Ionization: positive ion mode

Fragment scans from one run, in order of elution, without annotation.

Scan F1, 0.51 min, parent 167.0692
84.9567 / 142 | 85.0663 / 46 | 101.0588 / 46 | 101.9953 / 58 | 103.0553 / 186 | 120.0785 / 642 | 121.0824 / 153 | 124.0274 / 51 | 124.0482 / 74 | 125.9834 / 58 | 127.0081 / 49 | 133.0292 / 76 | 133.0614 / 56 | 143.9968 / 74 | 149.0617 / 53 | 149.0954 / 49 | 159.0710 / 51 | 167.0690 / 999

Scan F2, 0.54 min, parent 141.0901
81.0314 / 53 | 81.0647 / 46 | 85.0231 / 51 | 90.9496 / 81 | 96.9428 / 46 | 97.0636 / 999 | 97.9672 / 53 | 98.9820 / 76 | 99.0419 / 43 | 99.0811 / 63 | 113.0557 / 104 | 118.9414 / 53 | 119.0575 / 101 | 122.0244 / 51 | 123.0082 / 91 | 123.0798 / 293 | 124.0387 / 101 | 141.0908 / 534

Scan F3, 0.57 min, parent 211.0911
90.9477 / 75 | 112.0393 / 72 | 133.0847 / 308 | 135.0792 / 72 | 138.0747 / 94 | 139.0121 / 97 | 153.0538 / 130 | 154.0341 / 75 | 154.0853 / 89 | 166.0486 / 72 | 167.0734 / 153 | 175.1524 / 80 | 179.1383 / 80 | 181.0855 / 142 | 189.0858 / 80 | 193.1227 / 97 | 195.1231 / 350 | 211.0939 / 999

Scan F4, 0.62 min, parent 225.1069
79.0527 / 500 | 85.0321 / 532 | 99.0400 / 451 | 102.0107 / 532 | 109.0987 / 371 | 118.0281 / 709 | 146.0728 / 338 | 161.0668 / 354 | 162.1441 / 645 | 164.0622 / 338 | 179.1413 / 387 | 182.9914 / 403 | 195.9683 / 403 | 203.1101 / 805 | 207.1070 / 387 | 207.1390 / 338 | 209.0794 / 999 | 223.0236 / 435

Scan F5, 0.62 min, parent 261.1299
109.0288 / 76 | 123.0400 / 97 | 131.0670 / 107 | 145.1040 / 83 | 167.0724 / 73 | 173.0425 / 70 | 183.0323 / 102 | 183.0612 / 63 | 184.0228 / 86 | 186.0939 / 86 | 190.9408 / 81 | 197.1111 / 76 | 200.0686 / 68 | 226.1376 / 78 | 241.0258 / 83 | 241.0676 / 73 | 244.0600 / 81 | 261.1331 / 999

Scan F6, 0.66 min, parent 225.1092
85.0605 / 80 | 107.0862 / 71 | 113.9630 / 119 | 120.0906 / 77 | 122.0976 / 96 | 127.0280 / 106 | 139.0519 / 71 | 139.1239 / 71 | 157.9903 / 90 | 178.0639 / 84 | 180.0506 / 87 | 191.0186 / 84 | 203.0028 / 112 | 205.9875 / 77 | 207.1392 / 90 | 209.0901 / 84 | 209.1346 / 122 | 225.1115 / 999

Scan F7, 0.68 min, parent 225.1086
95.0881 / 636 | 111.0781 / 613 | 113.9696 / 727 | 115.0787 / 749 | 123.0414 / 681 | 134.0034 / 636 | 152.0757 / 568 | 154.9420 / 704 | 155.0663 / 590 | 159.9778 / 704 | 179.9548 / 863 | 181.0869 / 908 | 189.0950 / 590 | 197.1215 / 590 | 206.0774 / 772 | 206.1354 / 658 | 207.0702 / 999 | 211.0631 / 794

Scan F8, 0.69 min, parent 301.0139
137.0578 / 46 | 140.0430 / 59 | 141.0473 / 63 | 146.0663 / 53 | 157.0863 / 47 | 176.1002 / 53 | 180.1140 / 46 | 185.0832 / 244 | 186.0919 / 314 | 202.1014 / 64 | 219.0444 / 103 | 221.0598 / 999 | 222.0673 / 134 | 223.0572 / 204 | 265.1487 / 51 | 283.1500 / 49 | 299.1461 / 132 | 301.0140 / 59

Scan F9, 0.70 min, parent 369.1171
142.0475 / 124 | 155.0645 / 96 | 158.0695 / 103 | 172.9892 / 100 | 197.0829 / 93 | 207.0623 / 186 | 210.0835 / 93 | 211.1062 / 96 | 219.0540 / 86 | 225.1075 / 90 | 229.1353 / 107 | 241.9863 / 90 | 254.1049 / 100 | 254.9293 / 114 | 280.0797 / 121 | 327.0100 / 100 | 333.0154 / 114 | 369.1168 / 999

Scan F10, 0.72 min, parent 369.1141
93.0633 / 98 | 110.0113 / 89 | 111.0477 / 83 | 112.0392 / 86 | 127.0762 / 80 | 128.9893 / 123 | 157.0874 / 80 | 171.0945 / 105 | 189.0285 / 80 | 189.1105 / 98 | 211.0916 / 160 | 211.1278 / 126 | 239.1306 / 105 | 241.1034 / 101 | 250.0402 / 92 | 333.0430 / 92 | 334.2395 / 95 | 369.1124 / 999

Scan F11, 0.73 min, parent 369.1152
115.0854 / 68 | 136.0635 / 63 | 153.0630 / 76 | 176.0569 / 76 | 181.0813 / 81 | 183.1009 / 186 | 190.0653 / 102 | 191.0017 / 73 | 207.0623 / 128 | 208.1036 / 84 | 211.0926 / 160 | 225.1142 / 107 | 235.1055 / 65 | 239.0896 / 65 | 260.0360 / 71 | 273.0154 / 63 | 310.3757 / 81 | 369.1178 / 999

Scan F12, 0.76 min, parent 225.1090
112.0407 / 71 | 113.0567 / 69 | 139.0107 / 62 | 147.0409 / 51 | 149.0572 / 67 | 153.0576 / 53 | 163.9964 / 80 | 164.1192 / 80 | 175.0412 / 75 | 178.0704 / 53 | 182.1212 / 73 | 187.0881 / 67 | 191.0381 / 60 | 193.0456 / 58 | 207.1028 / 53 | 209.0831 / 69 | 209.1369 / 58 | 225.1093 / 999

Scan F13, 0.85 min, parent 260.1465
123.0795 / 112 | 125.0926 / 157 | 127.0370 / 90 | 142.0740 / 97 | 143.1071 / 172 | 167.0822 / 88 | 171.0854 / 403 | 179.0840 / 129 | 180.0904 / 999 | 181.0480 / 93 | 193.0779 / 88 | 199.0645 / 138 | 208.1283 / 97 | 213.0504 / 95 | 217.0777 / 114 | 233.0781 / 93 | 241.0774 / 75 | 243.0399 / 82

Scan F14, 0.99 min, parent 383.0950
79.0527 / 67 | 111.0108 / 78 | 146.0208 / 83 | 149.0623 / 80 | 168.9469 / 89 | 183.1002 / 278 | 185.0437 / 108 | 190.0296 / 78 | 202.9947 / 72 | 209.0799 / 130 | 221.0836 / 67 | 223.0903 / 78 | 225.1094 / 541 | 226.0769 / 83 | 292.0877 / 80 | 365.1160 / 83 | 365.1597 / 75 | 383.0949 / 999

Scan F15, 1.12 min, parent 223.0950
89.0595 / 40 | 97.0274 / 36 | 124.9936 / 27 | 125.0501 / 25 | 125.0964 / 29 | 136.9315 / 28 | 137.0523 / 28 | 152.0777 / 31 | 160.0425 / 31 | 169.9486 / 51 | 183.0096 / 27 | 199.0496 / 32 | 200.0492 / 49 | 204.0980 / 40 | 205.1271 / 36 | 206.1119 / 27 | 207.1004 / 39 | 223.0956 / 999

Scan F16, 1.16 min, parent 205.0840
105.0735 / 74 | 123.0418 / 63 | 127.0742 / 56 | 129.0533 / 58 | 143.0350 / 99 | 145.1019 / 81 | 147.0394 / 94 | 151.0762 / 170 | 169.0850 / 312 | 182.0458 / 63 | 186.0671 / 84 | 187.0601 / 81 | 187.0896 / 109 | 189.0385 / 61 | 195.0762 / 84 | 196.0596 / 58 | 197.0497 / 74 | 205.0851 / 999

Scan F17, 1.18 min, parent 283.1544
81.0681 / 55 | 116.0655 / 60 | 131.9754 / 75 | 153.0252 / 62 | 156.0599 / 68 | 181.0841 / 73 | 189.2415 / 88 | 223.0278 / 55 | 224.9835 / 94 | 225.0931 / 81 | 239.0621 / 62 | 265.1204 / 68 | 266.0929 / 60 | 267.1090 / 68 | 270.1490 / 57 | 275.0470 / 65 | 281.1394 / 55 | 283.1539 / 999

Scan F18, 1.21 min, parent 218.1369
84.0870 / 47 | 95.0440 / 47 | 96.0873 / 53 | 99.0450 / 123 | 113.0619 / 49 | 124.0277 / 62 | 127.0784 / 137 | 155.1082 / 77 | 165.0791 / 58 | 167.1057 / 88 | 182.0910 / 91 | 183.1030 / 999 | 184.1077 / 150 | 184.1339 / 49 | 188.0319 / 58 | 196.0457 / 51 | 201.1123 / 137 | 218.1390 / 49

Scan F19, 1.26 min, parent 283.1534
89.0529 / 100 | 113.0790 / 67 | 153.0382 / 79 | 177.0884 / 82 | 190.0800 / 59 | 195.1421 / 62 | 207.0914 / 59 | 217.1608 / 53 | 221.1116 / 59 | 222.1484 / 64 | 224.1728 / 56 | 229.1154 / 64 | 238.1251 / 56 | 240.0975 / 62 | 243.0350 / 50 | 258.2583 / 64 | 281.1401 / 67 | 283.1508 / 999

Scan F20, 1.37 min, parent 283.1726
99.0400 / 245 | 103.0363 / 287 | 121.0993 / 234 | 125.0890 / 223 | 133.0865 / 999 | 137.0630 / 276 | 143.0063 / 308 | 163.1485 / 340 | 165.0937 / 255 | 177.1099 / 276 | 203.0630 / 234 | 216.0311 / 276 | 218.0565 / 234 | 221.0319 / 287 | 237.0335 / 245 | 257.1062 / 223 | 269.0330 / 234 | 281.1370 / 234

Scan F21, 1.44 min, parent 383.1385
154.0883 / 255 | 173.0216 / 201 | 181.0894 / 154 | 183.0982 / 583 | 185.1186 / 194 | 193.8728 / 174 | 209.0773 / 161 | 211.0885 / 208 | 221.0821 / 396 | 222.0816 / 194 | 223.0958 / 999 | 224.0781 / 181 | 224.0980 / 241 | 225.1144 / 402 | 252.0800 / 201 | 365.1438 / 215 | 371.0647 / 161 | 381.1531 / 215

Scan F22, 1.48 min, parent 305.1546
95.0471 / 19 | 137.0586 / 409 | 138.0628 / 19 | 139.0385 / 17 | 139.0605 / 21 | 176.9875 / 21 | 179.0691 / 18 | 179.1047 / 31 | 189.0875 / 17 | 205.1036 / 17 | 206.0540 / 23 | 213.0909 / 34 | 243.0544 / 19 | 247.9589 / 26 | 274.1408 / 17 | 303.0817 / 39 | 303.1887 / 19 | 305.1581 / 999

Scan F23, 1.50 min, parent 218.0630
86.0678 / 41 | 99.0457 / 34 | 123.0691 / 44 | 127.0738 / 36 | 140.9240 / 44 | 141.0621 / 43 | 144.0803 / 117 | 145.0851 / 44 | 155.0332 / 39 | 155.1154 / 56 | 157.0160 / 37 | 166.0332 / 37 | 171.0338 / 40 | 183.1002 / 999 | 184.1081 / 44 | 185.1089 / 63 | 195.0519 / 54 | 201.1093 / 78

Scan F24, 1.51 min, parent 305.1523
81.0081 / 59 | 107.0476 / 49 | 137.0586 / 999 | 137.0935 / 60 | 138.0645 / 104 | 139.0643 / 60 | 146.0556 / 53 | 163.0410 / 62 | 181.0772 / 55 | 192.9860 / 64 | 199.0690 / 59 | 210.0664 / 49 | 223.1003 / 59 | 239.9989 / 62 | 243.0607 / 90 | 251.0939 / 51 | 298.0608 / 55 | 303.1583 / 64

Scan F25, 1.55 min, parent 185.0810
95.0522 / 117 | 109.0640 / 151 | 110.0367 / 82 | 123.0792 / 82 | 125.0621 / 85 | 141.0467 / 117 | 142.9596 / 161 | 144.0442 / 113 | 148.9613 / 85 | 149.0949 / 142 | 151.0556 / 117 | 153.0524 / 202 | 154.0453 / 126 | 155.0318 / 277 | 162.0542 / 107 | 165.0901 / 145 | 167.1027 / 126 | 185.0822 / 999

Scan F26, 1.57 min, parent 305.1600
122.0353 / 48 | 137.0582 / 320 | 138.0628 / 62 | 162.0788 / 17 | 168.9548 / 22 | 185.1193 / 27 | 189.0961 / 22 | 193.0697 / 18 | 195.0614 / 23 | 209.0624 / 20 | 219.0240 / 22 | 223.0568 / 18 | 265.0957 / 18 | 273.1128 / 29 | 277.0789 / 17 | 285.1166 / 23 | 303.1956 / 18 | 305.1576 / 999

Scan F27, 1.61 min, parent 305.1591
111.1052 / 17 | 113.0576 / 27 | 137.0591 / 338 | 138.0654 / 47 | 141.1635 / 15 | 151.0706 / 15 | 159.0693 / 15 | 181.0508 / 16 | 181.0811 / 28 | 192.1140 / 14 | 222.9096 / 15 | 231.0354 / 19 | 238.1239 / 17 | 243.1085 / 21 | 246.1649 / 19 | 273.1143 / 45 | 303.1526 / 17 | 305.1571 / 999

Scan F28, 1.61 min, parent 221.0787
109.0645 / 137 | 113.9824 / 223 | 118.0052 / 172 | 127.0783 / 194 | 143.0705 / 151 | 153.0242 / 180 | 154.0618 / 129 | 161.0474 / 151 | 163.0099 / 237 | 176.0515 / 244 | 183.0141 / 216 | 185.0793 / 172 | 185.1191 / 208 | 187.0994 / 237 | 196.0312 / 165 | 213.0361 / 158 | 213.0992 / 172 | 221.0804 / 999

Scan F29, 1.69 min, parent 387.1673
79.0517 / 101 | 116.0479 / 88 | 168.0672 / 94 | 184.0786 / 91 | 185.0844 / 85 | 187.0576 / 111 | 194.8719 / 107 | 225.0524 / 153 | 227.0251 / 94 | 235.0625 / 117 | 236.1323 / 117 | 248.0853 / 137 | 300.8142 / 111 | 317.1503 / 114 | 368.2139 / 104 | 385.0990 / 91 | 385.1373 / 117 | 387.1638 / 999

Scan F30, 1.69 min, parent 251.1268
84.0422 / 80 | 102.0600 / 47 | 134.0468 / 51 | 153.9873 / 49 | 163.0700 / 51 | 165.0476 / 77 | 189.0909 / 84 | 192.0657 / 53 | 193.0572 / 75 | 198.0065 / 67 | 198.0798 / 49 | 202.0783 / 53 | 209.1267 / 51 | 211.0375 / 84 | 211.0639 / 51 | 231.0573 / 65 | 241.1095 / 173 | 251.1258 / 999

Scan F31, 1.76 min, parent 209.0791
96.0512 / 34 | 96.0673 / 37 | 123.1112 / 34 | 125.0596 / 57 | 129.0922 / 37 | 133.0988 / 41 | 135.1180 / 37 | 147.0377 / 34 | 155.0731 / 40 | 158.0537 / 44 | 160.0736 / 56 | 174.9807 / 37 | 175.0234 / 34 | 176.0493 / 37 | 188.0397 / 48 | 191.0758 / 42 | 192.0647 / 37 | 209.0799 / 999

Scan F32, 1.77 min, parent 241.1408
81.0318 / 59 | 83.0826 / 81 | 91.9489 / 59 | 98.9770 / 59 | 123.1166 / 64 | 127.0753 / 79 | 135.0838 / 66 | 137.0958 / 59 | 139.0819 / 89 | 148.0260 / 91 | 172.9491 / 74 | 181.0871 / 101 | 205.1210 / 93 | 208.0546 / 113 | 223.0518 / 89 | 224.1396 / 64 | 225.1440 / 59 | 241.1423 / 999

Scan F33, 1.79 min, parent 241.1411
97.0626 / 87 | 109.0280 / 105 | 125.0942 / 90 | 139.0734 / 96 | 141.0514 / 87 | 146.1009 / 87 | 155.0376 / 80 | 159.9708 / 90 | 165.0945 / 87 | 170.0587 / 90 | 175.0458 / 93 | 182.0447 / 105 | 182.0621 / 80 | 198.9773 / 105 | 218.0754 / 111 | 219.0303 / 130 | 225.1530 / 167 | 241.1423 / 999

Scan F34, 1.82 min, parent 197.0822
90.0327 / 69 | 95.0480 / 46 | 99.0408 / 44 | 125.0584 / 222 | 135.0763 / 46 | 151.0390 / 999 | 151.0735 / 63 | 152.0393 / 105 | 153.0477 / 52 | 153.0956 / 143 | 157.0255 / 57 | 167.0321 / 46 | 169.1166 / 55 | 179.0670 / 309 | 179.1058 / 78 | 181.0911 / 130 | 182.0568 / 90 | 197.0807 / 806

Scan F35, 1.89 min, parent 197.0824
89.9667 / 41 | 99.0425 / 87 | 107.0831 / 40 | 111.0783 / 58 | 125.0592 / 300 | 137.0573 / 44 | 138.1022 / 44 | 139.0354 / 38 | 149.0578 / 47 | 151.0384 / 921 | 154.0610 / 43 | 174.0573 / 40 | 179.0712 / 301 | 181.0805 / 59 | 185.0517 / 85 | 190.9628 / 50 | 195.0639 / 43 | 197.0820 / 999

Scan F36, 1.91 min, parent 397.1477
151.0407 / 68 | 155.0743 / 57 | 167.0775 / 57 | 169.0676 / 57 | 184.0735 / 149 | 185.0801 / 88 | 204.0497 / 52 | 209.0811 / 999 | 210.0839 / 99 | 211.0905 / 86 | 223.0195 / 57 | 267.0413 / 57 | 294.1093 / 81 | 316.1243 / 59 | 350.0150 / 53 | 394.7256 / 57 | 395.1255 / 281 | 397.1495 / 548

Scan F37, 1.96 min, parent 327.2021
89.0587 / 908 | 110.9722 / 122 | 112.9898 / 128 | 133.0847 / 408 | 134.0905 / 192 | 149.0593 / 128 | 177.1138 / 186 | 178.1170 / 128 | 221.1313 / 125 | 223.0610 / 186 | 259.0603 / 226 | 260.0635 / 307 | 268.0717 / 607 | 284.0632 / 132 | 299.1391 / 152 | 311.1298 / 155 | 325.1593 / 297 | 327.1975 / 999

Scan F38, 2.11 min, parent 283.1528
95.0507 / 42 | 123.0412 / 40 | 123.0839 / 44 | 137.1050 / 42 | 142.0658 / 33 | 187.0946 / 55 | 207.1333 / 45 | 220.0944 / 49 | 225.1066 / 43 | 249.1506 / 72 | 259.0284 / 58 | 265.1336 / 116 | 265.1947 / 42 | 266.1439 / 107 | 267.1611 / 67 | 268.1827 / 35 | 281.1352 / 179 | 283.1502 / 999

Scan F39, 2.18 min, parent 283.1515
93.0726 / 22 | 99.0423 / 22 | 127.0922 / 20 | 133.0866 / 26 | 145.0933 / 18 | 146.1122 / 19 | 170.0535 / 19 | 174.0223 / 17 | 185.0234 / 17 | 205.1196 / 21 | 235.0218 / 22 | 249.1545 / 27 | 255.1166 / 18 | 265.1435 / 136 | 266.1554 / 22 | 267.1594 / 28 | 281.1378 / 129 | 283.1533 / 999

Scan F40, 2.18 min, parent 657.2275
108.0435 / 41 | 149.0969 / 43 | 156.0120 / 356 | 157.0154 / 30 | 207.1384 / 65 | 271.0329 / 999 | 272.0327 / 111 | 273.0309 / 54

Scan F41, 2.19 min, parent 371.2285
87.0624 / 83 | 89.0590 / 999 | 133.0854 / 577 | 134.0930 / 126 | 147.0789 / 61 | 149.1184 / 97 | 177.1149 / 479 | 178.1145 / 134 | 180.0713 / 59 | 189.1290 / 128 | 207.1388 / 79 | 221.1377 / 91 | 239.1457 / 63 | 248.1120 / 57 | 277.0891 / 97 | 286.0966 / 57 | 369.1802 / 197 | 369.2285 / 65

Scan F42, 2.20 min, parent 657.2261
83.0446 / 39 | 137.0951 / 46 | 151.0761 / 46 | 156.0111 / 483 | 157.0132 / 90 | 207.1353 / 44 | 208.9420 / 34 | 267.1220 / 34 | 267.1558 / 40 | 271.0318 / 999 | 272.0316 / 126 | 273.0341 / 69 | 341.1967 / 38 | 383.2003 / 59 | 399.2010 / 62 | 484.1083 / 41 | 484.9153 / 33 | 495.9789 / 35

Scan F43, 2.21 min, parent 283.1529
109.0653 / 20 | 112.0618 / 18 | 123.0409 / 20 | 123.0791 / 29 | 139.1148 / 17 | 141.0921 / 20 | 203.1082 / 20 | 207.1080 / 18 | 219.1285 / 23 | 222.0838 / 19 | 247.1299 / 50 | 259.0768 / 28 | 264.0947 / 20 | 265.1366 / 134 | 266.1350 / 28 | 267.1787 / 20 | 281.1399 / 103 | 283.1507 / 999

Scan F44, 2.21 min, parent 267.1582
83.0474 / 56 | 89.0599 / 51 | 93.0689 / 43 | 95.0441 / 43 | 108.0441 / 43 | 121.0284 / 53 | 125.0554 / 48 | 147.0971 / 58 | 147.1191 / 46 | 159.1169 / 50 | 165.1028 / 46 | 187.0861 / 56 | 191.0511 / 45 | 219.1066 / 48 | 225.1136 / 80 | 226.1086 / 61 | 265.1424 / 80 | 267.1555 / 999

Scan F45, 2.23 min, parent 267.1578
121.0573 / 52 | 127.0732 / 46 | 145.1034 / 82 | 150.1013 / 49 | 157.0902 / 73 | 163.1108 / 92 | 166.1126 / 54 | 192.0692 / 77 | 197.0531 / 47 | 207.0582 / 47 | 209.1171 / 77 | 225.9095 / 49 | 231.1351 / 62 | 248.1246 / 71 | 249.1555 / 128 | 265.0720 / 51 | 265.1544 / 49 | 267.1563 / 999

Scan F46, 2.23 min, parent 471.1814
149.0668 / 66 | 150.0568 / 82 | 170.0599 / 66 | 183.0629 / 86 | 209.1604 / 64 | 210.0140 / 62 | 243.0895 / 117 | 247.1330 / 68 | 253.0217 / 68 | 283.1539 / 327 | 316.1237 / 72 | 391.0949 / 68 | 441.1732 / 70 | 453.2253 / 90 | 468.2443 / 119 | 469.1712 / 253 | 469.2039 / 109 | 471.1811 / 999

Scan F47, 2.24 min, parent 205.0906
109.0650 / 49 | 123.0811 / 40 | 125.0947 / 48 | 126.0437 / 38 | 132.0512 / 49 | 135.0817 / 54 | 139.0578 / 48 | 149.0978 / 141 | 161.0831 / 43 | 161.0982 / 41 | 163.0531 / 51 | 164.0674 / 43 | 171.0990 / 100 | 173.0446 / 45 | 176.0752 / 54 | 183.0830 / 83 | 187.0956 / 72 | 205.0902 / 999

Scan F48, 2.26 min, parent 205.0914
91.0493 / 35 | 95.0849 / 94 | 107.0838 / 54 | 123.0862 / 40 | 124.0859 / 40 | 127.0098 / 42 | 134.0757 / 48 | 139.0524 / 108 | 141.0871 / 77 | 142.0960 / 46 | 145.0204 / 36 | 147.1175 / 81 | 149.0950 / 54 | 161.0647 / 104 | 187.0890 / 36 | 189.0411 / 38 | 194.0788 / 92 | 205.0896 / 999

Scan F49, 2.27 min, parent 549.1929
87.0431 / 50 | 111.0445 / 54 | 151.1124 / 55 | 181.0484 / 139 | 189.0565 / 69 | 223.0293 / 61 | 253.1439 / 57 | 260.0317 / 60 | 267.1284 / 50 | 281.1342 / 101 | 283.1559 / 145 | 307.1530 / 63 | 309.1309 / 61 | 387.1374 / 54 | 460.2513 / 54 | 546.2943 / 60 | 547.2582 / 69 | 549.1910 / 999

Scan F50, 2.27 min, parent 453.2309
139.0419 / 51 | 151.0398 / 122 | 165.0538 / 69 | 167.0726 / 158 | 174.1102 / 51 | 175.0245 / 61 | 245.0723 / 59 | 267.1565 / 92 | 281.1471 / 53 | 288.1725 / 51 | 393.1529 / 58 | 409.1809 / 64 | 435.2211 / 394 | 436.1302 / 56 | 436.2219 / 66 | 451.1863 / 124 | 451.2196 / 54 | 453.2288 / 999

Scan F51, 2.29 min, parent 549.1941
181.0479 / 90 | 245.0578 / 45 | 265.1132 / 73 | 267.1553 / 75 | 281.1357 / 57 | 283.1514 / 68 | 307.1098 / 85 | 309.1610 / 52 | 323.1458 / 52 | 351.1502 / 59 | 352.1147 / 108 | 353.1155 / 47 | 387.1456 / 77 | 421.1373 / 46 | 435.7780 / 61 | 483.1622 / 46 | 547.2427 / 66 | 549.1916 / 999

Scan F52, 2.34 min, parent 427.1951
124.9972 / 62 | 149.0964 / 66 | 174.0984 / 47 | 175.0720 / 117 | 184.0722 / 756 | 185.0787 / 60 | 193.0874 / 101 | 209.1127 / 63 | 225.1081 / 87 | 239.1230 / 67 | 247.1324 / 55 | 265.1439 / 999 | 266.1483 / 115 | 317.1409 / 51 | 363.0910 / 47 | 425.2064 / 105 | 425.2409 / 70 | 427.2007 / 59

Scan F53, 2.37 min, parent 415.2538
81.0696 / 48 | 89.0585 / 632 | 123.1156 / 45 | 133.0870 / 769 | 134.0871 / 88 | 145.0514 / 49 | 177.1126 / 470 | 178.1150 / 63 | 195.1106 / 57 | 216.1350 / 75 | 221.1381 / 173 | 265.1614 / 55 | 283.1784 / 104 | 309.1877 / 63 | 327.2042 / 60 | 371.2295 / 59 | 413.2127 / 48 | 415.2557 / 999

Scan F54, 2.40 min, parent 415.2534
89.0591 / 959 | 113.0430 / 59 | 133.0855 / 999 | 145.0511 / 61 | 169.0858 / 52 | 177.1127 / 534 | 202.1067 / 125 | 216.1269 / 135 | 221.1347 / 84 | 239.1520 / 53 | 245.1350 / 56 | 266.1726 / 53 | 283.1767 / 110 | 301.1298 / 51 | 327.2054 / 95 | 413.2144 / 122 | 413.2537 / 51 | 415.2567 / 918

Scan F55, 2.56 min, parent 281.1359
99.0419 / 101 | 101.0569 / 81 | 107.0863 / 73 | 109.0638 / 89 | 135.0795 / 79 | 137.0887 / 75 | 141.0900 / 93 | 163.1252 / 75 | 165.0839 / 142 | 179.0718 / 77 | 209.0910 / 107 | 211.0771 / 156 | 212.0798 / 83 | 224.0779 / 73 | 240.0315 / 73 | 251.1221 / 91 | 265.1431 / 87 | 281.1369 / 999

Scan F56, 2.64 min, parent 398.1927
123.0392 / 42 | 136.0513 / 46 | 150.0752 / 86 | 156.0007 / 39 | 192.1458 / 41 | 205.1113 / 43 | 239.0828 / 48 | 248.1380 / 233 | 250.9305 / 41 | 266.1514 / 999 | 267.1526 / 128 | 271.1373 / 60 | 291.1250 / 55 | 313.1047 / 47 | 337.1939 / 41 | 372.0995 / 46 | 379.2063 / 51 | 396.2116 / 66

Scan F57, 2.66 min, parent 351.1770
81.0714 / 85 | 99.0431 / 66 | 150.0698 / 61 | 151.0386 / 244 | 185.0126 / 68 | 202.1084 / 120 | 207.0646 / 243 | 209.1120 / 90 | 216.1198 / 88 | 219.1053 / 71 | 243.1484 / 97 | 246.1633 / 81 | 250.1533 / 175 | 299.0932 / 80 | 335.1945 / 64 | 349.1330 / 81 | 349.1651 / 166 | 351.1774 / 999

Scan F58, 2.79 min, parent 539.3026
137.0597 / 183 | 163.0388 / 19 | 163.0727 / 37 | 181.0500 / 141 | 189.0901 / 26 | 197.0835 / 29 | 199.0690 / 23 | 267.1579 / 235 | 268.1591 / 27 | 291.1533 / 17 | 292.1191 / 24 | 293.1311 / 44 | 295.1343 / 21 | 327.1617 / 82 | 343.1041 / 41 | 345.1822 / 19 | 519.3271 / 20 | 539.3031 / 999

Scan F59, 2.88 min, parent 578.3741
89.0572 / 442 | 133.0875 / 596 | 175.0951 / 166 | 177.1134 / 336 | 181.0504 / 230 | 184.0724 / 192 | 233.1115 / 170 | 265.1378 / 320 | 291.1213 / 234 | 305.1333 / 307 | 307.1523 / 279 | 309.1730 / 429 | 337.1593 / 429 | 561.3447 / 599 | 562.3511 / 173 | 575.2022 / 202 | 576.2294 / 186 | 578.3784 / 999

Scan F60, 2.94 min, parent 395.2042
123.0434 / 6 | 167.0703 / 116 | 168.0761 / 9 | 171.0292 / 7 | 175.1528 / 6 | 193.1613 / 7 | 207.1043 / 6 | 209.0819 / 7 | 211.0982 / 13 | 267.1233 / 7 | 311.6666 / 13 | 331.1177 / 5 | 333.1858 / 6 | 370.1693 / 6 | 377.1946 / 6 | 392.7030 / 16 | 393.1876 / 49 | 395.2043 / 999
